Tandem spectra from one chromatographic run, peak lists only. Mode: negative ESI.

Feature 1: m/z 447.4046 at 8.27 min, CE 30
# DOMINANT (above 50% of base peak)
279.2334
# MINOR (below 10%)
167.0111 110.9852

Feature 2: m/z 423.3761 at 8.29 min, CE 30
# DOMINANT (above 50% of base peak)
255.2331

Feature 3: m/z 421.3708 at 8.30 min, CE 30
# DOMINANT (above 50% of base peak)
185.0218
# INTERMEDIATE (10-50%)
110.9850 167.0116
# MINOR (below 10%)
152.9956 253.2173 185.0921

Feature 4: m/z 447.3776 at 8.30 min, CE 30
# DOMINANT (above 50% of base peak)
279.2332
# MINOR (below 10%)
167.0112 279.3363 110.9852

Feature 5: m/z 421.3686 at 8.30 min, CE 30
# DOMINANT (above 50% of base peak)
185.0220
# INTERMEDIATE (10-50%)
110.9850 167.0112
# MINOR (below 10%)
253.2183 152.9948

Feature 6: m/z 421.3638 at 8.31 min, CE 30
# DOMINANT (above 50% of base peak)
185.0220
# INTERMEDIATE (10-50%)
110.9850 167.0114 253.2171
# MINOR (below 10%)
152.9956 185.0949

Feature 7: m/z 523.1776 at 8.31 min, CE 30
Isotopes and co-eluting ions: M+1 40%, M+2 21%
# DOMINANT (above 50% of base peak)
194.9160 164.9031 523.1782 252.9373 193.9068
# INTERMEDIATE (10-50%)
210.9106 177.9127 150.9780

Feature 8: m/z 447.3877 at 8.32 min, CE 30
# DOMINANT (above 50% of base peak)
279.2332
# MINOR (below 10%)
167.0114 279.3441 110.9852 185.0229

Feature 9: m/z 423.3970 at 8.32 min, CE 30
# DOMINANT (above 50% of base peak)
255.2332

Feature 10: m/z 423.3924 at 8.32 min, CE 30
# DOMINANT (above 50% of base peak)
255.2331
# MINOR (below 10%)
185.0221

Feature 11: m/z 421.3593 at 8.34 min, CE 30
# DOMINANT (above 50% of base peak)
185.0222
# INTERMEDIATE (10-50%)
110.9850 167.0117
# MINOR (below 10%)
253.2159 152.9954 185.0938

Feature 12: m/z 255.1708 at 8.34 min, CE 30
# DOMINANT (above 50% of base peak)
154.5496

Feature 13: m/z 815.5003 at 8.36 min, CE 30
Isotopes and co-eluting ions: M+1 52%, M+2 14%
# DOMINANT (above 50% of base peak)
815.5004

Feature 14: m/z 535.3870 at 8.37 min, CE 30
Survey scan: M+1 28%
# DOMINANT (above 50% of base peak)
489.3820

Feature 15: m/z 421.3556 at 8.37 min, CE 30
# DOMINANT (above 50% of base peak)
185.0222
# INTERMEDIATE (10-50%)
110.9850 167.0118 253.2171
# MINOR (below 10%)
152.9957 185.0988

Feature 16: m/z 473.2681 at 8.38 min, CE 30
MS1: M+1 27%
# DOMINANT (above 50% of base peak)
305.2492

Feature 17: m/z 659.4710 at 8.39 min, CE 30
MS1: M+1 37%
# DOMINANT (above 50% of base peak)
255.2327 423.2542
# INTERMEDIATE (10-50%)
171.0066 253.2194
# MINOR (below 10%)
152.9943 466.4973

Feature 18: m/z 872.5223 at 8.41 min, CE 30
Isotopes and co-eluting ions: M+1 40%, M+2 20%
# DOMINANT (above 50% of base peak)
130.9438 100.9333
# INTERMEDIATE (10-50%)
423.2546

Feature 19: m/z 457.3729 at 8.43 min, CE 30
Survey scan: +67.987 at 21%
# DOMINANT (above 50% of base peak)
385.3154
# INTERMEDIATE (10-50%)
457.3754
# MINOR (below 10%)
313.2605

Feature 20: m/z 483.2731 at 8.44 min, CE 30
# DOMINANT (above 50% of base peak)
255.2329

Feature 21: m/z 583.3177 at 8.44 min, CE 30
# DOMINANT (above 50% of base peak)
583.3182
# INTERMEDIATE (10-50%)
279.2359
# MINOR (below 10%)
130.6734

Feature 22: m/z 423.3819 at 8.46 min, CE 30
# DOMINANT (above 50% of base peak)
255.2331

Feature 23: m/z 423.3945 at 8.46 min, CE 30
# DOMINANT (above 50% of base peak)
255.2330

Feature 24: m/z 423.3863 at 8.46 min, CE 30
# DOMINANT (above 50% of base peak)
255.2330

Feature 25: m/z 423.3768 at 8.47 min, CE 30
# DOMINANT (above 50% of base peak)
255.2330

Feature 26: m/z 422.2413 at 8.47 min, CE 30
# DOMINANT (above 50% of base peak)
185.0228

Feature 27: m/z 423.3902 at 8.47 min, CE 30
# DOMINANT (above 50% of base peak)
255.2331

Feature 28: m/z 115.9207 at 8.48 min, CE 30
# DOMINANT (above 50% of base peak)
101.4542

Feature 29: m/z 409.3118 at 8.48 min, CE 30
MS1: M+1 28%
# DOMINANT (above 50% of base peak)
409.3111
# MINOR (below 10%)
335.2443

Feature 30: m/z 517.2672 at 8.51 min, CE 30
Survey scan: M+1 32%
# DOMINANT (above 50% of base peak)
159.0840
# INTERMEDIATE (10-50%)
281.2488

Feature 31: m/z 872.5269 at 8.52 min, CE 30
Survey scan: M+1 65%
# DOMINANT (above 50% of base peak)
130.9435
# INTERMEDIATE (10-50%)
100.9327

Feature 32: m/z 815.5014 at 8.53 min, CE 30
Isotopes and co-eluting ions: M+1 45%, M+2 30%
# DOMINANT (above 50% of base peak)
815.4995
# MINOR (below 10%)
207.0850

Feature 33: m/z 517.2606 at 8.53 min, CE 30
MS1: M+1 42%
# DOMINANT (above 50% of base peak)
281.2480
# INTERMEDIATE (10-50%)
159.0842

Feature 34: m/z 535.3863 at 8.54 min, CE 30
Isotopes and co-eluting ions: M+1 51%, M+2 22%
# DOMINANT (above 50% of base peak)
255.2345

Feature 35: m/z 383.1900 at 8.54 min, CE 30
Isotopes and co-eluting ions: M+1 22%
# DOMINANT (above 50% of base peak)
116.9269

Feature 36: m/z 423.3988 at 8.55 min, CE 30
# DOMINANT (above 50% of base peak)
255.2332
# MINOR (below 10%)
167.0110 110.9852

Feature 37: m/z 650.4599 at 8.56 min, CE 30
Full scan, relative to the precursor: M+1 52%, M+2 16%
# DOMINANT (above 50% of base peak)
650.4600 366.1875

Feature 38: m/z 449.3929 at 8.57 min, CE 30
# DOMINANT (above 50% of base peak)
281.2488
# MINOR (below 10%)
281.3500

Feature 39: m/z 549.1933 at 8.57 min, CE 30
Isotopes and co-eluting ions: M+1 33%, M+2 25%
# DOMINANT (above 50% of base peak)
549.1976 423.2532 255.2348

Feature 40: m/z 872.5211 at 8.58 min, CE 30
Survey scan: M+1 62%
# DOMINANT (above 50% of base peak)
130.9434
# INTERMEDIATE (10-50%)
100.9330
# MINOR (below 10%)
161.6480

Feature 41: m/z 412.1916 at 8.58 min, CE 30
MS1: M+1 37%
# DOMINANT (above 50% of base peak)
283.2658

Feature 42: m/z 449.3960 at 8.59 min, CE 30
# DOMINANT (above 50% of base peak)
281.2488

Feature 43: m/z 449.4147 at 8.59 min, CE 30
# DOMINANT (above 50% of base peak)
281.2488

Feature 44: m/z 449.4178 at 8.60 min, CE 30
# DOMINANT (above 50% of base peak)
281.2490
# MINOR (below 10%)
281.3510 185.0224

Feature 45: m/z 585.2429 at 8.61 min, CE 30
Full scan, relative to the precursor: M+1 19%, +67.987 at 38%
# DOMINANT (above 50% of base peak)
281.2489
# INTERMEDIATE (10-50%)
449.2680

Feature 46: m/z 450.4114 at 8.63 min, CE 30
# DOMINANT (above 50% of base peak)
282.2521
# INTERMEDIATE (10-50%)
281.2485
# MINOR (below 10%)
282.3540

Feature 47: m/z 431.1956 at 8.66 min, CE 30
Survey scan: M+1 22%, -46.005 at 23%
# DOMINANT (above 50% of base peak)
289.1458
# INTERMEDIATE (10-50%)
337.1673

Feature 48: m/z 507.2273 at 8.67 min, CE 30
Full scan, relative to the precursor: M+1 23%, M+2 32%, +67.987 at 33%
# DOMINANT (above 50% of base peak)
281.2498

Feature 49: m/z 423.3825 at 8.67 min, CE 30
# DOMINANT (above 50% of base peak)
255.2331
# MINOR (below 10%)
167.0114 110.9850 255.3156

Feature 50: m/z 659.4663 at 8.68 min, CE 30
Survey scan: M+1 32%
# DOMINANT (above 50% of base peak)
255.2340 423.2512
# INTERMEDIATE (10-50%)
152.9944
# MINOR (below 10%)
425.2254

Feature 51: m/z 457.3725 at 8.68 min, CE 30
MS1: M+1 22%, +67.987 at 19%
# DOMINANT (above 50% of base peak)
385.3161
# INTERMEDIATE (10-50%)
457.3723 145.0296 295.2497 313.2581

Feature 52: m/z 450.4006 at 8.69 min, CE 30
# DOMINANT (above 50% of base peak)
282.2525
# INTERMEDIATE (10-50%)
281.2488
# MINOR (below 10%)
282.3465

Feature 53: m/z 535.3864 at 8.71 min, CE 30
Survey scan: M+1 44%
# DOMINANT (above 50% of base peak)
489.3812

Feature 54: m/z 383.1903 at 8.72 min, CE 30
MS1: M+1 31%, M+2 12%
# DOMINANT (above 50% of base peak)
116.9281
# INTERMEDIATE (10-50%)
100.9316

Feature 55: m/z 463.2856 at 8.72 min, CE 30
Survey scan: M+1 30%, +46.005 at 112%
# DOMINANT (above 50% of base peak)
281.2488

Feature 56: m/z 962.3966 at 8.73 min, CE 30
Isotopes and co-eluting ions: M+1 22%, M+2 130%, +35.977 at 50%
# DOMINANT (above 50% of base peak)
764.5300

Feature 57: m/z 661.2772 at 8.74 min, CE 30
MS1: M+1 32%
# DOMINANT (above 50% of base peak)
171.0062 152.9957
# INTERMEDIATE (10-50%)
255.2346

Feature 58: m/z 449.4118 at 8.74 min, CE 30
# DOMINANT (above 50% of base peak)
281.2488
# MINOR (below 10%)
281.3496 185.0224

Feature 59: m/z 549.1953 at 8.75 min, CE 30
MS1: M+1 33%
# DOMINANT (above 50% of base peak)
194.9148 549.1885 210.9123

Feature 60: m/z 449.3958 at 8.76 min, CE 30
# DOMINANT (above 50% of base peak)
281.2487
# MINOR (below 10%)
281.3498

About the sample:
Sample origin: Ipomoea batatas
Acquired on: Shimadzu LCMS-9030
Study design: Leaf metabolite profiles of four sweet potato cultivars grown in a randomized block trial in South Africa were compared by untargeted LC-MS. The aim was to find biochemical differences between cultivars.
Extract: 80% methanol
Method: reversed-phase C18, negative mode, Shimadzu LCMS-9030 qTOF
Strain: Blesbok
Material: leaves
Sample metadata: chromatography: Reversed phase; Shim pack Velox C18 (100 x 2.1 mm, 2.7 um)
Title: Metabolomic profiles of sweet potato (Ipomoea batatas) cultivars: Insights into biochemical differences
